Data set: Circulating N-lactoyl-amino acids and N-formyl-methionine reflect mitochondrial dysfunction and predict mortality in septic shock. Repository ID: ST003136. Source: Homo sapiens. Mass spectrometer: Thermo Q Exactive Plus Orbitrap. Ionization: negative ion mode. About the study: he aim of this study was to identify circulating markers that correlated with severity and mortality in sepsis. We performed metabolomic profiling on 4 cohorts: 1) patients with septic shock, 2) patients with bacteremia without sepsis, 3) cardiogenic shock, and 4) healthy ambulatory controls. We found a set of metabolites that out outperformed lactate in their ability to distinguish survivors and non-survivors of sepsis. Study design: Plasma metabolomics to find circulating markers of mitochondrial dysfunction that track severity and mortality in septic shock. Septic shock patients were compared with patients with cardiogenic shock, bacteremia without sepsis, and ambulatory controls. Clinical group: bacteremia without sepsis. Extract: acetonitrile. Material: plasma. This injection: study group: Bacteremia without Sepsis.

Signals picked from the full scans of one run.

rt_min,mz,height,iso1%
4.12,282.033,2.1e5,-
4.12,176.002,2.0e5,-
4.12,238.055,2.0e5,-
4.12,273.075,1.9e5,-
4.12,91.555,1.8e5,-
4.12,200.048,1.8e5,-
4.12,153.042,1.7e5,-
4.12,146.061,1.6e5,-
4.12,334.043,1.6e5,-
4.12,222.011,1.6e5,-
4.12,99.020,1.6e5,-
4.12,220.022,1.5e5,-
4.12,451.137,1.3e5,-
4.12,117.034,1.3e5,-
4.12,167.035,1.2e5,-
4.12,125.001,1.2e5,-
4.12,144.045,1.2e5,-
4.14,155.002,1.1e6,-
4.14,207.077,7.8e5,-
4.14,328.151,7.6e5,18
4.14,160.040,7.1e5,-
4.14,279.099,6.6e5,-
4.14,246.075,5.1e5,-
4.14,165.069,5.0e5,-
4.14,118.031,4.4e5,-
4.14,273.986,4.3e5,-
4.14,327.652,3.6e5,-
4.14,235.045,3.3e5,-
4.14,337.057,3.3e5,-
4.14,309.086,3.3e5,-
4.14,356.070,3.0e5,-
4.14,279.087,2.6e5,-
4.14,276.085,2.4e5,-
4.14,146.983,2.3e5,-
4.14,305.097,1.5e5,-
4.14,149.993,1.4e5,-
4.14,359.080,1.3e5,-
4.14,250.073,8.6e4,-
4.14,229.059,7.8e4,-
4.16,391.028,9.2e5,-
4.16,171.027,8.9e5,-
4.16,104.044,8.1e5,-
4.16,117.056,7.8e5,-
4.16,204.030,6.3e5,-
4.16,627.374,4.7e5,-
4.16,202.068,4.6e5,-
4.16,515.270,4.0e5,-
4.16,364.128,3.4e5,-
4.16,164.082,2.5e5,-
4.16,233.060,1.5e5,-
4.16,262.986,1.3e5,-
4.16,135.027,1.1e5,-
4.16,148.980,9.3e4,-
4.16,398.104,7.5e4,-
4.18,471.244,9.6e5,-
4.18,235.039,2.7e5,-
4.18,89.013,2.2e5,-
4.18,171.078,2.0e5,-
4.18,291.000,2.0e5,-
4.18,132.027,9.6e4,-
4.18,102.064,9.1e4,-
4.18,272.989,6.9e4,-
4.20,244.094,8.7e5,-
4.20,88.997,6.8e5,-
4.20,92.006,4.6e5,-
4.20,154.062,4.2e5,-
4.20,282.067,3.3e5,-
4.20,331.033,1.9e5,-
4.20,155.035,1.7e5,-
4.20,207.054,1.6e5,-
4.20,173.045,1.3e5,-
4.20,236.079,1.1e5,-
4.22,221.006,6.1e5,-
4.22,130.038,2.2e5,-
4.22,202.072,2.0e5,-
4.22,130.104,1.1e5,-
4.22,143.071,9.4e4,-
4.22,507.223,8.4e4,-
4.22,286.068,7.7e4,-
4.22,177.034,6.5e4,-
4.22,87.020,6.1e4,-
4.22,133.031,5.6e4,-
4.22,137.024,5.0e4,-
4.24,116.072,1.0e6,-
4.24,129.019,6.9e5,-
4.24,674.321,5.8e5,42
4.24,173.057,3.8e5,-
4.24,208.935,3.7e5,-
4.24,287.058,3.6e5,-
4.24,223.097,3.6e5,-
4.24,167.013,3.2e5,-
4.24,174.017,3.2e5,-
4.24,190.072,3.1e5,-
4.24,99.009,3.0e5,-
4.24,159.077,3.0e5,-
4.24,290.068,2.8e5,-
4.24,134.054,2.4e5,-
4.24,696.303,2.3e5,41
4.24,156.041,1.5e5,-
4.24,551.324,1.3e5,-
4.24,275.090,1.2e5,-
4.24,228.064,1.2e5,-
4.24,84.009,1.1e5,-
4.24,143.108,9.8e4,-
4.24,106.041,9.0e4,-
4.24,245.114,9.0e4,-
4.24,127.040,7.7e4,-
4.24,180.041,7.6e4,-
4.24,233.103,6.5e4,-
4.24,94.005,6.4e4,-
4.24,173.082,5.6e4,-
4.24,97.030,5.3e4,-
4.26,204.068,1.1e6,-
4.26,212.090,5.0e5,14
4.26,186.077,4.5e5,-
4.26,200.061,4.3e5,-
4.26,203.071,2.7e5,-
4.26,452.077,2.5e5,-
4.26,170.080,2.0e5,-
4.26,553.229,2.0e5,-
4.26,182.049,1.4e5,-
4.26,151.061,1.3e5,-
4.26,118.969,1.1e5,-
4.26,185.043,1.1e5,-
4.26,229.048,8.9e4,-
4.26,226.075,7.8e4,-
4.26,199.170,7.5e4,-
4.26,74.962,6.5e4,-
4.26,110.036,5.5e4,-
4.26,250.981,5.2e4,-
4.26,251.129,5.0e4,-
4.26,187.019,4.5e4,-
4.26,135.045,4.5e4,-
4.26,220.887,4.1e4,-
4.26,304.033,3.7e4,-
4.28,233.078,6.8e5,-
4.28,549.307,6.5e5,36
4.28,143.046,4.3e5,-
4.28,296.073,2.7e5,-
4.28,188.093,2.6e5,-
4.28,219.087,1.4e5,-
4.28,152.033,1.3e5,-
4.28,221.067,1.2e5,-
4.28,571.288,8.8e4,-
4.28,259.155,7.6e4,-
4.28,203.092,7.5e4,-
4.28,196.994,5.3e4,-
4.28,159.056,4.9e4,-
4.30,301.021,5.3e5,10
4.30,91.051,4.8e5,-
4.30,103.015,4.2e5,-
4.30,172.958,2.1e5,-
4.30,166.984,1.2e5,-
4.30,110.025,9.8e4,-
4.30,217.976,8.1e4,-
4.30,328.040,7.9e4,-
4.30,89.030,7.7e4,-
4.30,383.024,7.2e4,-
4.30,419.229,7.0e4,-
4.30,129.092,5.9e4,-
4.30,125.036,5.3e4,-
4.32,487.132,6.7e5,23
4.32,265.044,5.7e5,-
4.32,306.058,4.8e5,10
4.32,253.108,4.1e5,-
4.32,325.065,2.4e5,-
4.32,509.113,2.2e5,-
4.32,244.059,2.0e5,-
4.32,401.016,2.0e5,-
4.32,580.112,1.6e5,-
4.32,271.155,1.5e5,-
4.32,217.052,1.2e5,-
4.32,279.039,1.2e5,-
4.32,175.097,1.2e5,-
4.32,347.047,9.5e4,-
4.32,183.041,8.2e4,-
4.32,220.062,7.7e4,-
4.32,327.044,6.9e4,-
4.32,360.998,5.9e4,-
4.32,541.265,5.7e4,-
4.32,342.987,5.2e4,-
4.34,251.114,8.4e5,-
4.34,379.034,5.3e5,-
4.34,372.076,4.5e5,-
4.34,574.092,4.3e5,26
4.34,200.104,3.8e5,10
4.34,235.039,3.2e5,-
4.34,350.039,2.6e5,-
4.34,327.024,1.9e5,-
4.34,124.023,1.8e5,-
4.34,220.976,1.5e5,-
4.34,168.012,1.2e5,-
4.34,294.113,1.1e5,45
4.34,394.028,9.5e4,-
4.34,410.060,8.9e4,-
4.34,183.006,7.8e4,-
4.34,407.069,7.6e4,-
4.34,416.010,7.6e4,-
4.34,118.041,6.9e4,-
4.34,368.049,6.0e4,-
